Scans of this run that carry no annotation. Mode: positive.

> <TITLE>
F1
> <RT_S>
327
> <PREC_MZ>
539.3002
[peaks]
184.0727,0.402
441.3326,1.000
442.3364,0.341
443.3397,0.044
459.3433,0.492
460.3470,0.146

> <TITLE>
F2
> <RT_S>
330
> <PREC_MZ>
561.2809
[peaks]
140.0642,0.048
142.9382,1.000
144.9332,0.053
152.0348,0.048
160.9521,0.064
176.9911,0.048
184.0066,0.112
184.0755,0.067
381.2365,0.099
413.2090,0.094
431.2215,0.176
441.3415,0.065
505.2143,0.109
561.2761,0.611

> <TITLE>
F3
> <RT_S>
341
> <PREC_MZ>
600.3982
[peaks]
141.0208,0.149
143.1171,0.280
184.0725,0.120
200.1352,0.129
201.1211,0.134
211.2114,0.156
268.2260,1.000
269.2296,0.199
315.1633,0.143
325.2468,0.836
326.2441,0.283
382.2745,0.425
383.2413,0.126
385.3427,0.238

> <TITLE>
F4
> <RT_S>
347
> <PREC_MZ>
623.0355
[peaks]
289.9438,0.083
331.9507,0.154
351.9528,0.088
393.9668,0.211
413.9772,0.175
415.9730,0.107
455.9893,0.217
475.9924,0.255
477.9894,0.311
540.0040,1.000
540.9854,0.092
541.0177,0.085
558.0166,0.278
623.0342,0.896

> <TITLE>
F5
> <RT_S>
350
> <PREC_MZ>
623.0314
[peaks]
289.9449,0.075
290.9263,0.084
331.9502,0.120
351.9586,0.115
393.9703,0.287
413.9765,0.176
415.9704,0.140
455.9870,0.237
475.9921,0.244
477.9896,0.427
540.0084,1.000
541.0104,0.122
558.0162,0.346
623.0314,0.894

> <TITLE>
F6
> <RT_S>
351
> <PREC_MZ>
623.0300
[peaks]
289.9427,0.070
331.9470,0.125
351.9590,0.126
393.9723,0.232
413.9808,0.137
415.9733,0.125
455.9836,0.212
457.9861,0.062
475.9887,0.230
477.9895,0.401
540.0068,1.000
541.0007,0.110
558.0172,0.341
623.0317,0.908

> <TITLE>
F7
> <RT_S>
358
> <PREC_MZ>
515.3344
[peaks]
104.1032,0.182
126.0257,0.118
146.9824,0.165
199.1497,0.077
208.0683,0.088
209.1355,0.090
213.1644,0.080
227.1415,0.089
313.2732,0.305
337.2498,0.183
459.2460,0.698
462.2625,0.202
463.2732,0.078
515.3353,1.000

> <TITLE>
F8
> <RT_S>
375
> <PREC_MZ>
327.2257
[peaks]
121.0986,0.288
131.0861,0.480
133.0518,0.275
134.1089,0.285
147.0864,0.252
153.0721,0.288
157.1013,0.367
167.0879,0.245
186.2215,1.000
223.1479,0.238
233.0377,0.401
233.1870,0.252
243.1452,0.282
304.8934,0.278

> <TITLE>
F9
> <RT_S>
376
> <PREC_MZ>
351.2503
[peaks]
98.9797,0.049
124.9948,0.078
184.0738,1.000
185.0823,0.070
208.2031,0.104
264.2665,0.468
265.2686,0.084

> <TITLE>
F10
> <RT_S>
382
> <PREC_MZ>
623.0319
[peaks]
331.9444,0.079
333.9476,0.070
351.9576,0.137
393.9718,0.259
413.9738,0.116
415.9660,0.140
455.9872,0.256
457.9818,0.121
475.9970,0.265
477.9897,0.417
540.0029,1.000
541.0073,0.152
558.0120,0.309
623.0323,0.928

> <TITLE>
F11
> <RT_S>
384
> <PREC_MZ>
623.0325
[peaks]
289.9429,0.074
331.9486,0.097
351.9545,0.104
393.9695,0.257
413.9761,0.110
415.9731,0.138
455.9845,0.222
457.9784,0.070
475.9963,0.178
477.9872,0.458
540.0066,1.000
541.0088,0.126
558.0151,0.330
623.0325,0.991

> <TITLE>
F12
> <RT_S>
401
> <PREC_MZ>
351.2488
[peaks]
125.0006,0.129
184.0718,1.000
185.0770,0.083
208.2057,0.178
264.2660,0.385
265.2658,0.072

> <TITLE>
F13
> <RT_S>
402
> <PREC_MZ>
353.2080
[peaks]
124.9973,0.147
184.0730,1.000
185.0792,0.068
208.2073,0.168
209.2094,0.049
264.2693,0.384
265.2710,0.105

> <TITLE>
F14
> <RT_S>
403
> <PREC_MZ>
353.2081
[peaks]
125.0004,0.146
184.0188,0.061
184.0734,1.000
185.0775,0.077
208.2058,0.241
264.2655,0.487
265.2751,0.085

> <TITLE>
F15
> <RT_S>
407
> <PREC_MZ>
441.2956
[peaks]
126.0211,0.047
135.1162,0.042
177.1019,0.052
179.1304,0.042
191.1178,0.042
248.1506,0.044
342.3011,0.040
439.2705,0.048
441.2958,1.000

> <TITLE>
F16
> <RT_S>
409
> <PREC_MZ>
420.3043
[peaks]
119.0437,0.095
121.0657,0.078
123.0436,0.148
127.0525,0.101
131.0832,0.112
136.0755,1.000
137.0754,0.163
145.1010,0.112
147.0338,0.078
165.0570,0.441
172.1216,0.078
173.1197,0.085
182.0825,0.482
321.1409,0.076

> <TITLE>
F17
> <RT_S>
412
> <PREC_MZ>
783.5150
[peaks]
134.9952,0.066
184.0727,1.000
204.0821,0.067
367.2764,0.070
423.2494,0.074
425.2730,0.124
542.5020,0.229
543.4915,0.079
666.3986,0.058
666.4788,0.315
667.4280,0.071
667.4987,0.055
725.5582,0.217
726.5579,0.081

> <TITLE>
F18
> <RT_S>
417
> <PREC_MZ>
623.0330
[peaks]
331.9518,0.159
351.9526,0.099
393.9665,0.279
413.9730,0.171
415.9664,0.198
455.9872,0.194
457.9728,0.091
475.9980,0.258
477.8996,0.108
477.9835,0.429
540.0032,1.000
541.0018,0.187
558.0195,0.461
623.0314,0.976

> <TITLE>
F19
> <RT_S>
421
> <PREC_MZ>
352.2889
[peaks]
124.9996,0.157
184.0726,1.000
185.0801,0.072
208.2058,0.219
209.2106,0.044
264.2694,0.336
265.2733,0.056

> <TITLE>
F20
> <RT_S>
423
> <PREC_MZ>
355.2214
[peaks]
103.0183,0.044
119.0540,0.065
124.9986,0.086
132.0488,0.042
133.0646,0.053
149.0612,0.048
184.0732,1.000
185.0739,0.165
208.2040,0.266
209.2085,0.088
264.2667,0.355
265.2373,0.047
265.2749,0.154
311.2044,0.047

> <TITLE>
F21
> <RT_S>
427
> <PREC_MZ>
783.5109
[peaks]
184.0735,1.000
204.0801,0.060
365.2525,0.099
373.2127,0.407
374.2165,0.168
437.2150,0.062
455.3356,0.096
542.4858,0.211
543.4801,0.103
666.4069,0.066
666.4905,0.212
667.4834,0.107
725.5766,0.102
726.5800,0.067

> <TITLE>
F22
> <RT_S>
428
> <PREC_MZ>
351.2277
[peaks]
95.0844,0.041
125.0004,0.123
184.0735,1.000
208.2069,0.270
209.2088,0.062
264.2673,0.385
265.2689,0.070

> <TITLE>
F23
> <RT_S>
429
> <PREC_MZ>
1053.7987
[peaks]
373.2151,0.044
542.4870,0.245
543.4908,0.082
666.4828,0.652
667.4872,0.249
668.4968,0.072
725.5559,1.000
726.5576,0.515
727.5638,0.127

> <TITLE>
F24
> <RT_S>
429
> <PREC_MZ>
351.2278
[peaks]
125.0006,0.113
184.0237,0.041
184.0723,1.000
185.0724,0.060
208.1789,0.082
208.2059,0.205
264.2685,0.410
265.2737,0.096

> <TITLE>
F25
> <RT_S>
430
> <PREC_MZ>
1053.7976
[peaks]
146.9794,0.057
373.2113,0.050
542.4272,0.046
542.4907,0.216
543.4894,0.073
666.4852,0.672
667.4850,0.211
668.4958,0.095
725.5551,1.000
726.5572,0.440
727.5670,0.152

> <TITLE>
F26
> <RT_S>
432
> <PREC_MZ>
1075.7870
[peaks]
373.1843,0.087
542.3624,0.064
542.4929,0.190
543.5046,0.061
666.3900,0.075
666.4842,0.639
667.4980,0.120
668.4403,0.079
668.4894,0.079
725.4770,0.199
725.5441,1.000
726.4567,0.138
726.5638,0.438
727.5682,0.174

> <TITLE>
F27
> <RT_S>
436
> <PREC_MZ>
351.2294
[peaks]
124.9988,0.130
184.0730,1.000
185.0765,0.063
208.2032,0.201
264.2692,0.343
265.2712,0.088

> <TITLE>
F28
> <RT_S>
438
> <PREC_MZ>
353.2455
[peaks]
125.0005,0.135
184.0720,1.000
185.0769,0.103
208.2046,0.211
264.2677,0.265
265.2693,0.049

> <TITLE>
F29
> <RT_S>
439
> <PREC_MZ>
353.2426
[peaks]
124.9994,0.141
184.0726,1.000
185.0747,0.087
208.2089,0.175
264.2699,0.396
265.2686,0.056

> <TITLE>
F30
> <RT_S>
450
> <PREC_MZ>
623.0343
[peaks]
331.9448,0.118
351.9501,0.101
373.9632,0.119
393.9680,0.287
413.9757,0.184
415.9713,0.187
455.9832,0.219
475.9940,0.295
477.9871,0.491
539.9110,0.120
540.0063,0.991
541.0114,0.166
558.0145,0.342
623.0334,1.000

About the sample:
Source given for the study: animalia
Instrument: maXis
Preparation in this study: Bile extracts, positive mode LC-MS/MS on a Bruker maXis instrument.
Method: positive mode LC-MS/MS, maXis
Material: bile
Dataset: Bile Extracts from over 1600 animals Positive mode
